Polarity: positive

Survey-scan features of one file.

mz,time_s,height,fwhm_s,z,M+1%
314.273,907,2.0e1,10,-,-
136.024,907,8.1e0,4,-,-
622.615,907,2.3e1,3,-,-
156.988,907,1.8e1,7,-,-
648.657,907,1.7e1,4,-,-
536.516,908,2.4e1,4,-,-
467.273,908,2.4e1,3,-,-
449.262,908,1.6e1,5,-,-
103.963,908,1.4e1,4,-,-
112.080,908,1.2e1,5,-,-
111.964,908,1.1e1,3,-,-
481.460,908,8.1e0,5,-,-
338.340,909,3.2e1,7,-,-
508.492,909,2.3e1,6,-,-
102.508,909,1.9e1,4,-,-
577.533,909,1.2e1,3,-,-
109.519,909,1.2e1,13,-,-
245.883,909,5.6e1,19,-,-
144.981,909,5.0e1,14,-,-
113.965,909,2.3e1,17,-,-
506.474,909,1.7e1,3,-,-
927.244,909,1.6e1,3,-,-
528.542,909,8.3e0,5,-,-
165.993,910,3.4e1,7,-,-
110.019,910,3.1e1,20,-,-
100.962,910,1.9e1,6,-,-
484.499,910,1.4e1,4,-,-
650.646,910,1.3e1,5,-,-
111.922,910,1.1e1,3,-,-
594.611,910,3.4e1,3,-,-
138.980,910,3.0e1,10,-,-
715.178,910,1.6e1,4,-,-
575.533,910,1.5e1,6,-,-
111.776,910,1.1e1,6,-,-
223.991,911,5.2e1,15,-,-
546.498,911,1.6e1,7,-,-
549.525,911,1.2e1,5,-,-
682.150,911,1.1e1,7,-,-
144.986,911,6.1e1,8,-,-
145.955,911,5.1e1,3,-,-
572.529,911,1.3e1,5,-,-
539.210,911,1.3e1,3,-,-
524.525,912,2.8e1,4,-,-
117.963,912,2.4e1,13,-,-
466.437,912,8.2e0,4,-,-
605.569,912,1.7e1,5,-,-
602.564,912,1.7e1,8,-,-
542.206,912,1.2e1,6,-,-
927.229,913,1.9e1,5,-,-
590.574,913,1.8e1,4,-,-
540.542,913,1.7e1,4,-,-
113.519,913,1.4e1,5,-,-
579.566,913,1.4e1,5,-,-
562.530,913,2.6e1,3,-,-
554.555,913,2.3e1,7,-,-
638.644,913,1.6e1,5,-,-
224.988,913,1.1e1,4,-,-
111.281,913,8.1e0,4,-,-
142.992,914,3.8e1,32,-,-
578.563,914,2.3e1,3,-,-
100.957,914,1.9e1,5,-,-
101.966,914,1.2e1,4,-,-
145.958,914,4.5e1,8,-,-
539.534,914,2.0e1,5,-,-
337.268,914,1.7e1,4,-,-
535.503,914,1.4e1,6,-,-
124.965,914,1.3e1,8,-,-
637.305,914,1.2e1,5,-,-
112.277,914,6.1e0,5,-,-
138.979,915,3.0e1,2,-,-
576.539,915,2.8e1,3,-,-
536.516,915,2.8e1,4,-,-
156.994,915,2.4e1,7,-,-
568.589,915,2.0e1,5,-,-
610.651,915,1.7e1,4,-,-
649.633,915,8.1e0,6,-,-
589.241,915,2.3e1,4,-,-
247.886,915,1.1e1,6,-,-
111.605,915,8.9e0,3,-,-
165.990,916,3.3e1,6,-,-
524.514,916,2.7e1,3,-,-
608.608,916,2.3e1,9,-,-
485.286,916,1.7e1,7,-,-
630.600,916,1.3e1,4,-,-
113.517,916,1.3e1,4,-,-
656.603,916,1.3e1,5,-,-
534.494,916,2.0e1,4,-,-
167.991,916,1.5e1,5,-,-
508.495,917,2.1e1,4,-,-
715.193,917,1.9e1,6,-,-
484.479,917,1.5e1,7,-,-
616.569,917,1.3e1,4,-,-
585.202,917,5.4e1,3,-,-
284.912,917,5.2e1,7,-,-
223.989,917,5.2e1,4,-,-
138.981,917,2.7e1,3,-,-
525.509,917,1.1e1,3,-,-
112.082,917,1.1e1,3,-,-
557.171,918,5.6e1,4,-,-
101.010,918,4.1e1,15,-,-
